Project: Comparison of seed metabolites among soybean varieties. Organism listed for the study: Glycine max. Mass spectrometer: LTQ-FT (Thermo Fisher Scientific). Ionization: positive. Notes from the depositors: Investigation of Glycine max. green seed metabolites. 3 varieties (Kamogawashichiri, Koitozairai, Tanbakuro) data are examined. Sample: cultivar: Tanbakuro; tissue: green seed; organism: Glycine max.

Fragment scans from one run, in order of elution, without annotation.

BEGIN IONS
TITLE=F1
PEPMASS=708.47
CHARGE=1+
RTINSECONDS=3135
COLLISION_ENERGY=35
595.52 100
596.54 35
597.55 6
END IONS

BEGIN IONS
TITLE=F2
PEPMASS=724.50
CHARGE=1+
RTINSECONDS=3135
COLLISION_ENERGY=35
595.49 100
707.35 22
END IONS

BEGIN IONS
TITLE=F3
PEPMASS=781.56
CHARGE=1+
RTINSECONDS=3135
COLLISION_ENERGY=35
236.05 26
266.05 42
376.02 17
376.77 17
408.03 17
432.09 29
433.65 22
443.99 23
471.70 40
500.54 38
502.50 60
504.90 21
518.56 28
519.37 17
520.32 30
542.22 19
544.80 17
553.67 68
572.81 56
595.58 26
597.85 16
598.62 20
599.47 27
607.45 27
651.59 43
681.54 18
717.43 45
763.30 100
END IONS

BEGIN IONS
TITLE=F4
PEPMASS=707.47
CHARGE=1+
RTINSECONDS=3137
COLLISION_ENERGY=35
595.51 100
596.52 18
END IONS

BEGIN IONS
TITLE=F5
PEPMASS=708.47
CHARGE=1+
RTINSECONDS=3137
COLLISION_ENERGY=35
595.50 100
596.54 34
597.54 7
END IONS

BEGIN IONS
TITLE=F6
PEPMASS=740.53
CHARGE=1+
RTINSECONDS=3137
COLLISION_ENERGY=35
306.32 100
337.42 37
595.44 72
596.50 30
597.53 14
599.29 18
600.53 5
627.57 4
628.72 4
722.42 6
END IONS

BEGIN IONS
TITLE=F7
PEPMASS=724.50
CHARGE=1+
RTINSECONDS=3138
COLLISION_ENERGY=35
595.47 100
707.37 23
END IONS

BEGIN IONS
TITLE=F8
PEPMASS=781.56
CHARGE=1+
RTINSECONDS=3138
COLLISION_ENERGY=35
324.22 23
385.38 27
452.86 29
456.21 66
500.54 78
502.55 100
518.42 58
520.71 94
521.59 45
577.54 30
588.54 25
595.60 97
596.75 53
599.04 37
599.70 25
619.78 15
667.50 41
670.68 51
683.52 32
686.14 59
700.81 20
702.46 22
721.62 61
722.54 31
728.28 41
732.87 17
745.48 45
767.02 17
END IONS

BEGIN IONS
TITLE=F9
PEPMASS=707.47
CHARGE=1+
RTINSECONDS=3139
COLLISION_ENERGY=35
595.53 100
596.54 16
END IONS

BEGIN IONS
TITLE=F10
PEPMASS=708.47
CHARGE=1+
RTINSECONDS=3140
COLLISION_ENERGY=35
595.55 100
596.53 34
597.52 6
END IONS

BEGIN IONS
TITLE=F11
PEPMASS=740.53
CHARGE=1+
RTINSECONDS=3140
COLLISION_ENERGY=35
306.43 100
337.44 42
595.50 54
596.50 34
597.54 13
598.51 9
599.52 15
600.55 7
629.61 4
722.01 11
END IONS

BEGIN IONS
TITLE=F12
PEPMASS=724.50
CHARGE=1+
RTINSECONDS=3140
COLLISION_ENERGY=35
595.45 100
706.85 6
707.50 27
END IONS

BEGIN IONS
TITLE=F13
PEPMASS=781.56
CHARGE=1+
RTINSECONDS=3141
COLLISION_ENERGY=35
264.58 16
279.92 19
330.40 19
379.13 23
437.47 14
455.49 26
456.17 16
500.64 100
501.49 20
502.57 38
503.78 20
514.70 11
519.70 50
520.42 44
547.62 11
553.70 16
595.56 95
596.85 24
598.58 13
599.73 13
651.39 18
690.14 17
692.07 42
707.45 38
723.24 12
734.26 25
762.78 49
763.62 22
END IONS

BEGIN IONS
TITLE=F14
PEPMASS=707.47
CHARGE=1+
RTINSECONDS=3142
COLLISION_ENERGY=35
595.48 100
596.49 18
END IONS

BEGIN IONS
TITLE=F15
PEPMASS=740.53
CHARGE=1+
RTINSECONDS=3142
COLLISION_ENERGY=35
306.42 100
337.30 37
404.40 5
595.50 48
596.43 22
597.48 16
599.55 12
627.55 5
721.99 12
END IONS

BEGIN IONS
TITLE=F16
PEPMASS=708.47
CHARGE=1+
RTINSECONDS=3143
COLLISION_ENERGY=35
595.49 100
596.52 35
597.59 6
END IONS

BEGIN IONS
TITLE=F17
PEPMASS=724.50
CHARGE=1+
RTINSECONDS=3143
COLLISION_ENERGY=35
595.51 100
707.50 23
END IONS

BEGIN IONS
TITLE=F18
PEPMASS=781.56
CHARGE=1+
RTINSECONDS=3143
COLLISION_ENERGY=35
235.39 19
333.09 20
372.33 23
379.35 25
394.29 40
423.40 80
456.37 25
471.33 45
500.29 49
502.38 100
518.25 51
519.61 19
520.43 36
523.29 18
550.24 23
576.48 28
595.66 83
597.55 40
599.51 26
609.55 19
613.88 48
637.08 36
652.24 23
706.69 41
719.73 51
747.63 18
763.64 28
764.71 39
END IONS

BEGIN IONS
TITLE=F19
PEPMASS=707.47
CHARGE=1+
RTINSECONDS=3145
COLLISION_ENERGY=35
595.49 100
596.49 20
END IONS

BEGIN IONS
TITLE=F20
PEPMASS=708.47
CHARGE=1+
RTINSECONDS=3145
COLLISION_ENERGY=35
595.50 100
596.50 36
597.59 5
END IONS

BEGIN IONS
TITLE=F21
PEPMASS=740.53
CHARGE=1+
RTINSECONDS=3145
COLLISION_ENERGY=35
306.34 100
317.36 5
337.39 40
595.47 52
596.50 42
597.50 19
598.47 9
599.55 16
600.55 5
627.43 6
722.14 13
END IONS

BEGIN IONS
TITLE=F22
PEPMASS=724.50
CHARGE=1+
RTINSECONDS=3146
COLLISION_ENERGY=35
595.46 100
707.54 26
END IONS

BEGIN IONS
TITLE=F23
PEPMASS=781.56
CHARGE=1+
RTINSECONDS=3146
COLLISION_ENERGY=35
318.45 14
321.46 20
375.88 25
376.92 16
463.10 17
469.51 13
477.51 11
494.13 10
501.67 16
518.41 40
519.54 12
533.41 17
542.91 35
553.90 24
595.55 100
596.40 73
598.78 31
603.76 9
609.73 17
650.90 27
699.52 17
707.41 13
717.86 10
723.92 16
730.09 18
745.85 31
761.82 25
763.46 18
END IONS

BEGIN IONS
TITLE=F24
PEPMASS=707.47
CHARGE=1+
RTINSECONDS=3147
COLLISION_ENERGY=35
595.53 100
596.62 18
END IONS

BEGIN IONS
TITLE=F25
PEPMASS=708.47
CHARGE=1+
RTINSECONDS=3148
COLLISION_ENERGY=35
595.47 100
596.52 40
597.53 7
END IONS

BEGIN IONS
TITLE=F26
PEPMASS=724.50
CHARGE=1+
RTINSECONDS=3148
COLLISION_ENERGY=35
595.46 100
707.40 27
END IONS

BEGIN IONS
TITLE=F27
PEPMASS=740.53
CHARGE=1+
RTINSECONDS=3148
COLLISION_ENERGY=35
306.37 100
337.40 33
595.36 49
596.48 19
597.54 15
599.58 16
END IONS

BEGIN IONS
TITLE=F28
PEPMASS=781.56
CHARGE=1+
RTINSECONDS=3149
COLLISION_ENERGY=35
277.41 22
307.96 38
308.96 32
317.30 20
329.49 33
333.46 28
379.10 31
455.21 72
456.46 57
500.60 80
502.39 69
503.77 38
517.61 29
554.06 82
595.60 70
598.63 26
641.61 29
653.63 49
668.22 27
670.59 23
685.42 29
709.00 25
711.14 38
722.13 25
726.21 25
744.75 79
761.44 100
762.63 78
END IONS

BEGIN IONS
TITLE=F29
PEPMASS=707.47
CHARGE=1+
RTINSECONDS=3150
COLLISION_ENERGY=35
317.34 5
595.47 100
596.53 20
END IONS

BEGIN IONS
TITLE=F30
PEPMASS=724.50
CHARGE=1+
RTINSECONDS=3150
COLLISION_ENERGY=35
595.47 100
706.82 8
707.48 21
END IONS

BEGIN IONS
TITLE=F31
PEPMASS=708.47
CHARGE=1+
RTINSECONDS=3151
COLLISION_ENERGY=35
317.30 4
595.50 100
596.47 37
597.48 9
END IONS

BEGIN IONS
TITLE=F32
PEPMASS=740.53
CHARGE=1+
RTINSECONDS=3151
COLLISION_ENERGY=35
306.35 100
337.44 52
595.42 54
596.43 25
597.60 17
598.82 11
599.69 9
600.62 5
627.16 6
722.36 12
END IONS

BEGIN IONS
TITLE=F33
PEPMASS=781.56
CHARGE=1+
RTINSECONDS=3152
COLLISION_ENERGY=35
273.55 28
308.02 35
335.31 51
376.06 36
378.12 17
458.36 47
493.59 28
500.41 83
502.65 83
508.87 17
518.28 51
532.46 31
595.22 77
595.83 100
599.53 52
603.72 24
655.41 32
659.71 35
669.51 17
678.40 31
696.39 29
697.45 33
727.52 41
747.57 23
748.89 33
763.48 57
764.64 22
766.12 17
END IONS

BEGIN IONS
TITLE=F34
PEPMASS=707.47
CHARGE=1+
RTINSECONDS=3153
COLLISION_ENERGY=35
595.54 100
596.58 19
END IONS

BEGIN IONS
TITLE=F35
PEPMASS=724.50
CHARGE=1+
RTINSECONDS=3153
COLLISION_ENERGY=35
595.45 100
707.44 23
END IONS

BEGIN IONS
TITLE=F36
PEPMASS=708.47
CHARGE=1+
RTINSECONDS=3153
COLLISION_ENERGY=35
595.50 100
596.51 35
597.64 9
END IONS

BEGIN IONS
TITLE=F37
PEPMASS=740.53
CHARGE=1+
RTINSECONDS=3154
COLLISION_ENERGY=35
306.45 100
337.42 37
595.52 57
596.52 25
597.46 16
599.57 16
600.48 5
627.58 6
722.27 10
END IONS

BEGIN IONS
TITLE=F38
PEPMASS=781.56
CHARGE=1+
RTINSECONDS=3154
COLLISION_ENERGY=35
432.13 21
447.68 14
456.44 27
458.96 23
502.31 100
520.44 12
526.51 28
595.64 43
597.75 16
599.24 24
599.87 32
619.66 14
622.46 17
634.10 43
635.80 20
637.61 17
672.59 45
692.22 29
700.96 47
705.37 23
709.19 14
715.65 16
717.31 15
720.38 15
731.96 48
745.54 27
761.37 27
762.50 64
END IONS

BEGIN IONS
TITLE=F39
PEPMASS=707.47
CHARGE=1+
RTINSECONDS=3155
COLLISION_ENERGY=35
595.53 100
596.57 18
END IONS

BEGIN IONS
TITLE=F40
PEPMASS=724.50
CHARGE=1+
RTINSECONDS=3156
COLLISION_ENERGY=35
595.50 100
707.47 24
END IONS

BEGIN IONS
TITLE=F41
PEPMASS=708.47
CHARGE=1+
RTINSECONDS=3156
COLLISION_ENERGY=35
317.31 4
595.51 100
596.49 40
597.53 10
END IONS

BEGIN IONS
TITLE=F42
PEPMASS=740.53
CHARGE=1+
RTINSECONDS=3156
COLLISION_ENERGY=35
306.44 100
337.42 38
595.43 35
596.50 25
597.52 12
598.63 6
599.61 12
627.49 8
629.57 4
722.36 9
END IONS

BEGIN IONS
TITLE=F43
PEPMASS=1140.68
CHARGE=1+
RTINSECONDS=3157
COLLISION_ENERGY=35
1010.54 6
1081.67 100
1082.63 55
1083.60 19
1084.71 6
1121.71 35
1122.65 20
1123.66 11
END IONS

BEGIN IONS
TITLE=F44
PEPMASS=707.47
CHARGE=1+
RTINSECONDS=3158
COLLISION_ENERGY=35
595.51 100
596.51 18
END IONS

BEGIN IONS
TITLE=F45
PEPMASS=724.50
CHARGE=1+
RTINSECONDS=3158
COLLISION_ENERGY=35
595.51 100
707.47 25
END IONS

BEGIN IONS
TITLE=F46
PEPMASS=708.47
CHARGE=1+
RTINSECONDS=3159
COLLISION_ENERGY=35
595.51 100
596.49 36
597.61 9
END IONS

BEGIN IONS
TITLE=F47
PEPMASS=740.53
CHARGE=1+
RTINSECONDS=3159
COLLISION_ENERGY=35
306.43 100
337.36 37
595.55 58
596.46 25
597.60 20
599.57 13
629.64 6
721.52 6
722.33 9
END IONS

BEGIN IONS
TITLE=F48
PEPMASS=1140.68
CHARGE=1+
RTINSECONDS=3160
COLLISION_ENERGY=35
1081.64 100
1082.69 51
1083.71 23
1084.79 4
1121.73 35
1122.69 23
1123.66 10
END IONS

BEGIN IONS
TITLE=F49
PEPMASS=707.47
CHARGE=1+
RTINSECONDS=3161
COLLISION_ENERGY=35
317.35 4
595.53 100
596.64 19
END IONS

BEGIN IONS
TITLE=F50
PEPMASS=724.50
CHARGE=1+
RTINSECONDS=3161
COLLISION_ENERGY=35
595.47 100
707.49 24
END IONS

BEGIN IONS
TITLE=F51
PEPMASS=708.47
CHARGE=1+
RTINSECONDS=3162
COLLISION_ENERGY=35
595.47 100
596.52 38
597.66 8
END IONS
